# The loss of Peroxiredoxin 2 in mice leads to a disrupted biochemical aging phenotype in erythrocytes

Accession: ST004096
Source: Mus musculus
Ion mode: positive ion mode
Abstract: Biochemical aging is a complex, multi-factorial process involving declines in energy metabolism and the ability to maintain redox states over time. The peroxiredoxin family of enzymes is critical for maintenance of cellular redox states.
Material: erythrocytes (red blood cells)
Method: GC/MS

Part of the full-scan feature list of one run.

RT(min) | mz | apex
15.71 | 179.1 | 7.7e4
15.71 | 121.0 | 6.6e4
15.72 | 191.6 | 9.5e4
15.72 | 355.3 | 1.3e5
15.72 | 268.0 | 6.6e4
15.72 | 132.5 | 1.5e5
15.72 | 340.2 | 1.3e5
15.72 | 77.2 | 7.5e4
15.73 | 204.8 | 1.8e5
15.73 | 149.2 | 9.1e4
15.73 | 253.0 | 8.8e4
15.73 | 221.4 | 7.8e4
15.74 | 95.2 | 8.2e4
15.74 | 220.2 | 7.3e4
15.74 | 102.9 | 6.5e4
15.74 | 249.1 | 1.0e5
15.74 | 251.2 | 8.5e4
15.75 | 265.1 | 1.4e5
15.75 | 266.3 | 1.0e5
15.75 | 210.0 | 9.8e4
15.75 | 401.1 | 9.0e4
15.75 | 178.9 | 8.7e4
15.75 | 162.3 | 8.4e4
15.75 | 250.7 | 8.3e4
15.75 | 415.1 | 9.1e4
15.75 | 162.8 | 7.6e4
15.76 | 204.0 | 7.7e4
15.76 | 78.1 | 7.4e4
15.76 | 278.9 | 9.6e4
15.77 | 55.1 | 7.9e4
15.77 | 189.5 | 7.8e4
15.77 | 146.3 | 1.3e5
15.77 | 326.2 | 6.8e4
15.78 | 430.2 | 8.3e4
15.78 | 81.2 | 7.1e4
15.79 | 325.3 | 1.4e5
15.79 | 96.7 | 9.2e4
15.79 | 117.3 | 7.2e4
15.80 | 163.2 | 6.7e4
15.80 | 190.4 | 9.4e4
15.80 | 357.3 | 8.2e4
15.80 | 205.7 | 1.8e5
15.80 | 279.4 | 7.4e4
15.81 | 222.1 | 9.4e4
15.81 | 295.0 | 7.1e4
15.82 | 324.3 | 7.0e4
15.82 | 130.8 | 6.6e4
15.82 | 205.2 | 1.6e5
15.82 | 189.0 | 6.8e4
15.82 | 342.8 | 1.0e5
15.83 | 328.1 | 8.5e4
15.84 | 195.1 | 7.2e4
15.84 | 221.1 | 2.1e5
15.84 | 148.1 | 1.5e5
15.84 | 204.5 | 9.8e4
15.85 | 133.3 | 1.1e5
15.85 | 266.3 | 1.0e5
15.85 | 250.0 | 6.6e4
15.86 | 431.2 | 8.8e4
15.86 | 190.0 | 7.8e4
15.87 | 190.6 | 1.5e5
15.87 | 117.1 | 9.5e4
15.87 | 135.1 | 1.1e5
15.87 | 312.5 | 1.1e5
15.87 | 145.0 | 6.9e4
15.88 | 129.1 | 8.9e4
15.88 | 429.7 | 8.7e4
15.88 | 313.3 | 7.4e4
15.88 | 121.1 | 6.9e4
15.88 | 132.7 | 1.6e5
15.89 | 280.0 | 8.4e4
15.89 | 67.2 | 7.0e4
15.89 | 326.1 | 1.0e5
15.89 | 95.1 | 6.6e4
15.90 | 312.3 | 1.3e5
15.90 | 340.3 | 1.0e5
15.90 | 190.6 | 1.4e5
15.90 | 194.2 | 1.1e5
15.90 | 163.0 | 8.5e4
15.90 | 268.2 | 7.3e4
15.91 | 354.6 | 9.2e4
15.91 | 401.1 | 9.2e4
15.91 | 269.1 | 7.3e4
15.91 | 327.0 | 2.1e5
15.92 | 309.9 | 7.2e4
15.92 | 197.3 | 6.8e4
15.92 | 202.9 | 9.0e4
15.92 | 203.9 | 8.5e4
15.92 | 414.6 | 8.1e4
15.92 | 131.2 | 1.0e5
15.92 | 69.2 | 7.5e4
15.92 | 284.6 | 6.6e4
15.93 | 325.3 | 1.0e5
15.94 | 429.2 | 1.9e5
15.94 | 326.2 | 9.5e4
15.94 | 132.2 | 9.2e4
15.95 | 57.1 | 8.3e4
15.95 | 96.8 | 7.5e4
15.95 | 415.3 | 6.8e4
15.96 | 176.9 | 1.1e5
